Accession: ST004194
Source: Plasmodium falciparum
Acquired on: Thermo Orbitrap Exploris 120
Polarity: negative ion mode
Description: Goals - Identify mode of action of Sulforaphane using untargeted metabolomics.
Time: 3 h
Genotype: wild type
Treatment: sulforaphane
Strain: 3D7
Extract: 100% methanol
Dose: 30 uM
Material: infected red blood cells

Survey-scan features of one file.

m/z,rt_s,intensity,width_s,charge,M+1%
761.769,732,3.3e5,8,-,-
723.771,732,3.0e5,7,-,-
543.832,732,2.5e5,10,-,-
859.745,732,2.3e5,7,-,-
505.834,732,2.2e5,5,-,-
832.739,732,2.1e5,8,-,-
952.697,732,1.9e5,6,-,-
941.706,732,1.7e5,6,-,-
78.960,732,1.2e5,6,-,-
514.333,732,1.2e5,11,-,-
925.377,732,1.1e5,5,-,-
1034.659,732,1.0e5,6,-,-
1002.666,732,8.6e4,6,-,-
844.711,732,8.4e4,9,-,-
950.709,732,8.2e4,5,-,-
388.027,732,7.2e4,16,-,-
93.021,732,6.6e4,10,-,-
794.741,733,4.5e5,9,-,-
892.718,733,3.0e5,9,-,-
685.773,733,2.9e5,6,-,-
783.750,733,2.5e5,6,-,-
734.762,733,2.3e5,6,-,-
745.753,733,2.1e5,7,-,-
1001.685,733,1.7e5,6,-,-
1012.677,733,1.6e5,5,-,-
843.729,733,1.6e5,5,-,-
903.709,733,1.6e5,6,-,-
260.125,733,1.5e5,11,-,-
932.704,733,1.1e5,6,-,-
996.662,733,1.0e5,5,-,-
1023.668,733,7.9e4,5,-,-
795.723,733,7.8e4,7,-,-
953.679,733,7.5e4,8,-,-
494.844,733,7.4e4,7,-,-
696.764,734,7.0e5,8,-,-
289.033,734,4.2e5,12,-,-
565.814,734,4.1e5,7,-,-
816.723,734,4.0e5,6,-,-
625.794,734,3.5e5,5,-,-
516.826,734,3.5e5,7,-,-
587.796,734,3.2e5,6,-,-
914.700,734,3.1e5,5,-,-
636.785,734,2.8e5,5,-,-
467.837,734,2.5e5,6,-,-
805.732,734,1.9e5,5,-,-
925.691,734,1.7e5,5,-,-
865.712,734,1.6e5,5,-,-
963.689,734,1.5e5,7,-,-
346.125,734,1.5e5,12,-,-
318.877,734,1.5e5,13,-,-
876.703,734,1.5e5,5,-,-
974.680,734,1.4e5,5,-,-
985.670,734,1.3e5,5,-,-
467.035,734,1.3e5,13,-,-
887.693,734,1.3e5,5,-,-
854.721,734,1.2e5,6,-,-
96.973,734,8.7e4,10,-,-
860.059,734,8.0e4,8,-,-
358.869,735,6.3e5,10,-,-
620.769,735,6.1e5,6,-,-
718.746,735,4.1e5,6,-,-
527.817,735,3.5e5,6,-,-
740.728,735,3.2e5,5,-,-
549.799,735,3.0e5,5,-,-
647.775,735,3.0e5,5,-,-
838.705,735,2.7e5,5,-,-
538.807,735,2.5e5,6,-,-
658.767,735,2.3e5,5,-,-
220.900,735,2.1e5,11,-,-
860.688,735,2.1e5,4,-,-
669.758,735,2.1e5,5,-,-
707.755,735,2.0e5,5,-,-
756.744,735,1.8e5,6,-,-
936.682,735,1.8e5,5,-,-
958.663,735,1.7e5,4,-,-
778.726,735,1.7e5,5,-,-
729.737,735,1.6e5,5,-,-
827.714,735,1.3e5,5,-,-
767.735,735,1.3e5,5,-,-
418.849,735,1.2e5,7,-,-
789.716,735,1.2e5,4,-,-
898.685,735,1.1e5,5,-,-
849.696,735,1.1e5,4,-,-
947.673,735,9.8e4,4,-,-
909.676,735,7.9e4,4,-,-
183.939,735,6.7e4,9,-,-
380.851,735,5.8e5,7,-,-
489.819,735,3.1e5,5,-,-
762.710,735,2.8e5,5,-,-
451.822,735,2.8e5,5,-,-
560.790,735,2.8e5,5,-,-
180.952,735,2.7e5,15,-,-
609.778,735,2.3e5,5,-,-
571.780,735,2.1e5,5,-,-
511.801,735,2.1e5,5,-,-
440.830,735,2.0e5,5,-,-
784.692,735,2.0e5,5,-,-
680.749,735,2.0e5,5,-,-
631.760,735,1.7e5,5,-,-
691.739,735,1.7e5,4,-,-
751.719,735,1.4e5,4,-,-
340.858,735,1.3e5,11,-,-
822.690,735,1.0e5,4,-,-
429.839,735,9.7e4,6,-,-
811.698,735,9.7e4,5,-,-
904.652,735,9.1e4,5,-,-
800.707,735,8.8e4,5,-,-
791.392,735,8.2e4,4,-,-
833.680,735,7.5e4,4,-,-
544.774,736,7.1e5,5,-,-
522.792,736,6.9e5,6,-,-
642.751,736,4.4e5,5,-,-
462.813,736,3.2e5,5,-,-
664.733,736,3.1e5,5,-,-
413.824,736,3.0e5,5,-,-
686.715,736,2.2e5,5,-,-
702.731,736,2.1e5,5,-,-
533.783,736,2.0e5,5,-,-
593.762,736,1.9e5,5,-,-
604.753,736,1.9e5,4,-,-
653.742,736,1.7e5,4,-,-
582.771,736,1.7e5,5,-,-
615.744,736,1.6e5,5,-,-
331.863,736,1.5e5,6,-,-
391.842,736,1.5e5,5,-,-
675.724,736,1.3e5,4,-,-
806.674,736,1.2e5,4,-,-
735.707,736,1.0e5,7,-,-
746.696,736,1.0e5,5,-,-
773.701,736,9.6e4,4,-,-
795.685,736,9.0e4,5,-,-
888.638,736,6.6e4,5,-,-
362.841,736,6.5e4,5,-,-
300.885,737,6.6e5,7,-,-
424.815,737,6.1e5,5,-,-
116.928,737,4.2e5,5,-,-
340.877,737,3.8e5,8,-,-
342.853,737,3.2e5,6,-,-
103.004,737,3.2e5,11,-,-
566.756,737,2.7e5,5,-,-
531.255,737,2.7e5,5,1,25
406.827,737,2.3e5,5,-,-
473.803,737,2.3e5,5,-,-
484.795,737,2.3e5,5,-,-
435.806,737,2.0e5,5,-,-
362.850,737,2.0e5,5,-,-
366.856,737,1.9e5,9,-,-
742.069,737,1.9e5,14,-,-
555.765,737,1.9e5,5,-,-
708.697,737,1.8e5,4,-,-
626.735,737,1.6e5,5,-,-
495.785,737,1.6e5,5,-,-
309.506,737,1.5e5,12,-,-
373.841,737,1.4e5,5,-,-
324.866,737,1.2e5,6,-,-
828.658,737,1.1e5,5,-,-
817.667,737,1.1e5,4,-,-
506.776,737,1.0e5,5,-,-
488.788,737,1.0e5,5,-,-
697.706,737,1.0e5,4,-,-
619.738,737,9.1e4,4,-,-
637.726,737,8.5e4,4,-,-
757.687,737,7.8e4,5,-,-
200.955,737,7.5e4,14,-,-
508.797,738,4.1e5,6,-,-
740.494,738,3.1e5,11,1,42
530.780,738,2.7e5,6,-,-
470.800,738,2.3e5,5,-,-
344.861,738,2.0e5,5,-,-
548.768,738,1.6e5,5,-,-
477.797,738,1.5e5,5,-,-
672.720,738,1.5e5,5,-,-
501.801,738,1.4e5,5,-,-
419.826,738,1.3e5,5,-,-
395.836,738,1.3e5,6,-,-
519.788,738,1.0e5,4,-,-
654.732,738,9.9e4,4,-,-
606.749,738,9.5e4,6,-,-
534.773,738,8.9e4,4,-,-
601.750,738,8.8e4,4,-,-
658.726,738,8.3e4,4,-,-
406.849,739,5.0e5,7,-,-
472.821,739,4.8e5,8,-,-
388.838,739,3.5e5,6,-,-
355.853,739,3.1e5,5,-,-
337.864,739,2.9e5,6,-,-
399.829,739,2.6e5,5,-,-
417.818,739,2.4e5,5,-,-
554.782,739,2.3e5,5,-,-
636.744,739,2.2e5,5,-,-
441.821,739,1.8e5,5,1,30
572.770,739,1.7e5,5,-,-
512.791,739,1.6e5,5,-,-
463.803,739,1.6e5,5,-,-
459.809,739,1.4e5,6,-,-
516.784,739,1.2e5,5,-,-
594.753,739,1.2e5,5,-,-
326.874,739,1.2e5,5,-,-
570.772,739,1.2e5,5,-,-
749.706,739,1.0e5,5,-,-
778.685,739,1.0e5,4,-,-
767.694,739,9.9e4,4,-,-
583.762,739,8.6e4,5,-,-
587.756,739,7.7e4,5,-,-
552.761,739,7.6e4,4,-,-
330.880,740,4.1e5,15,-,-
370.850,740,3.7e5,5,-,-
536.794,740,3.2e5,5,-,-
381.841,740,3.1e5,7,-,-
494.803,740,2.7e5,6,-,-
198.936,740,2.7e5,17,-,-
452.812,740,2.2e5,5,-,-
423.832,740,1.9e5,6,-,-
713.726,740,1.8e5,8,-,-
713.474,740,1.7e5,9,1,47
742.708,740,1.6e5,5,-,-
724.717,740,1.3e5,8,-,-
731.718,740,1.3e5,4,-,-
578.785,740,1.2e5,5,-,-
381.863,740,1.1e5,6,-,-
476.815,740,1.0e5,5,-,-
512.814,740,1.0e5,7,-,-
434.846,740,1.0e5,5,-,-
671.738,740,9.9e4,4,-,-
764.691,740,9.9e4,5,-,-
547.785,740,9.4e4,5,-,-
618.755,740,9.0e4,4,-,-
892.637,740,8.5e4,5,-,-
565.773,740,8.1e4,5,-,-
454.820,740,7.8e4,5,-,-
781.696,740,7.7e4,5,-,-
184.002,740,7.1e4,8,-,-
534.795,740,7.0e4,5,-,-
487.805,740,7.0e4,4,-,-
304.901,741,5.0e5,17,-,-
319.876,741,3.7e5,8,-,-
352.862,741,3.6e5,8,-,-
518.806,741,2.9e5,6,-,-
600.767,741,2.8e5,7,-,-
706.732,741,2.7e5,6,-,-
434.823,741,2.3e5,6,-,-
695.741,741,1.8e5,5,-,-
593.770,741,1.5e5,8,-,-
401.837,741,1.5e5,6,-,-
684.750,741,1.2e5,6,-,-
717.723,741,1.1e5,5,-,-
154.062,741,8.8e4,14,-,-
308.885,741,8.6e4,7,-,-
166.996,741,8.2e4,7,-,-
611.759,741,7.9e4,4,-,-
465.824,741,7.7e4,5,-,-
507.814,741,7.0e4,5,-,-
764.051,741,6.6e4,12,-,-
759.714,741,6.6e4,5,-,-
405.844,742,5.2e5,8,-,-
542.809,742,2.7e5,14,-,-
372.858,742,2.2e5,7,-,-
688.743,742,2.1e5,6,-,-
728.713,742,2.0e5,6,-,-
834.679,742,1.6e5,6,-,-
566.051,742,1.6e5,14,-,-
770.705,742,1.3e5,7,-,-
447.836,742,1.3e5,7,-,-
635.761,742,1.2e5,7,-,-
489.827,742,8.7e4,5,-,-
666.762,742,8.1e4,6,-,-
125.899,742,7.7e4,32,-,-
478.822,742,7.1e4,5,-,-
564.791,743,6.9e5,11,-,-
458.826,743,5.3e5,11,-,-
323.883,743,3.5e5,13,-,-
476.837,743,3.0e5,15,-,-
500.818,743,2.9e5,8,-,-
677.752,743,2.2e5,7,-,-
648.773,743,2.2e5,9,-,-
699.734,743,1.6e5,6,-,-
743.733,743,1.6e5,10,-,-
125.900,743,1.4e5,27,-,-
582.779,743,1.2e5,6,-,-
940.642,743,1.1e5,5,-,-
531.805,743,1.1e5,7,-,-
805.699,743,1.0e5,6,-,-
790.050,743,9.6e4,6,-,-
772.711,743,8.9e4,6,-,-
343.879,743,8.6e4,10,-,-
911.663,743,8.4e4,6,-,-
690.075,743,7.6e4,5,-,-
659.764,744,3.3e5,8,-,-
723.738,744,2.7e5,7,-,-
617.773,744,2.6e5,6,-,-
882.684,744,1.9e5,7,-,-
238.929,744,1.8e5,15,-,-
604.783,744,1.6e5,15,-,-
1024.625,744,1.4e5,8,-,-
606.782,744,1.3e5,9,-,-
752.716,744,1.3e5,7,-,-
706.076,744,1.3e5,7,-,-
712.746,744,8.1e4,9,-,-
741.398,744,7.9e4,6,3,142
710.748,744,6.7e4,12,-,-
132.868,744,6.6e4,12,-,-
719.408,744,6.6e4,4,-,-
931.661,744,6.5e4,5,-,-
376.865,745,6.7e5,14,-,-
776.720,745,3.8e5,10,-,-
587.030,745,3.6e5,13,-,-
630.785,745,2.9e5,15,-,-
429.847,745,2.9e5,15,-,-
690.751,745,1.8e5,9,-,-
829.701,745,1.4e5,8,-,-
754.736,745,8.6e4,10,-,-
880.014,745,8.2e4,5,-,-
913.684,745,7.6e4,5,-,-
642.278,745,7.3e4,15,-,-
922.676,745,6.7e4,7,-,-
449.843,746,5.1e5,15,-,-
123.902,746,3.4e5,61,-,-
609.012,746,2.0e5,10,-,-
584.787,746,1.9e5,9,-,-
577.803,746,1.7e5,16,-,-
700.087,746,1.6e5,5,-,-
966.666,746,1.5e5,11,-,-
402.995,746,1.3e5,14,-,-
863.364,746,1.3e5,11,-,-
735.409,746,1.2e5,9,-,-
935.666,746,1.1e5,9,-,-
241.012,746,1.0e5,12,-,-
556.309,746,8.4e4,6,-,-
847.362,746,8.1e4,7,3,82
812.041,746,8.0e4,7,-,-
796.714,746,8.0e4,10,-,-
725.396,746,7.9e4,6,-,-
860.702,746,2.4e5,10,-,-
722.079,746,1.6e5,11,-,-
757.400,746,1.6e5,6,-,-
770.730,746,1.6e5,9,-,-
931.336,746,9.6e4,6,-,-
902.679,746,9.5e4,7,-,-
818.711,746,9.5e4,8,-,-
841.374,746,9.5e4,10,-,-
630.994,746,9.0e4,13,-,-
955.663,746,7.9e4,8,-,-
898.685,746,7.9e4,7,-,-
694.758,747,4.4e5,15,1,18
588.794,747,3.8e5,16,-,-
714.754,747,3.3e5,15,-,-
873.704,747,2.0e5,20,-,-
686.757,747,1.2e5,12,-,-
806.053,747,1.2e5,9,-,-
792.721,747,1.2e5,6,-,-
308.061,747,1.1e5,36,-,-
695.260,747,8.9e4,14,2,88
947.338,747,8.5e4,5,-,-
641.776,748,6.1e5,14,-,-
555.808,748,5.2e5,14,-,-
988.648,748,3.8e5,10,-,-
608.790,748,3.1e5,15,-,-
482.829,748,2.9e5,16,-,-
702.759,748,2.8e5,15,-,-
853.705,748,2.8e5,14,-,-
906.687,748,2.6e5,14,-,-
736.749,748,1.6e5,5,-,-
828.043,748,1.3e5,9,-,-
876.696,748,1.1e5,12,-,-
662.274,748,7.1e4,12,2,76
844.379,748,6.9e4,16,-,-
831.722,748,6.6e4,5,-,-
661.772,749,4.0e5,15,1,13
800.722,749,3.6e5,13,-,-
767.735,749,3.0e5,12,-,-
820.717,749,2.3e5,19,-,-
959.669,749,2.3e5,12,-,-
914.688,749,1.9e5,16,-,-
912.017,749,9.1e4,15,-,-
787.068,749,8.4e4,13,-,-
1032.647,749,7.5e4,11,-,-
1004.650,749,7.4e4,7,-,-
715.256,749,6.8e4,18,-,-
747.740,750,3.8e5,14,-,-
773.402,750,2.8e5,13,-,-
680.768,750,2.2e5,10,-,-
667.437,750,1.5e5,15,-,-
597.799,750,8.4e4,11,-,-
738.080,751,2.2e5,17,-,-
857.376,751,2.1e5,14,-,-
1033.983,751,8.3e4,19,-,-
971.670,751,7.1e4,9,-,-
732.759,751,7.0e4,15,-,-
808.723,752,2.2e5,15,-,-
879.366,752,1.9e5,13,-,-
950.009,752,1.5e5,19,-,-
716.090,752,1.3e5,18,-,-
809.058,752,8.3e4,10,-,-
703.093,752,8.0e4,12,-,-
893.032,752,7.7e4,11,-,-
786.733,753,2.1e5,11,-,-
751.411,753,2.1e5,12,-,-
892.698,753,1.9e5,9,-,-
963.341,753,1.8e5,6,-,-
928.019,753,1.4e5,16,-,-
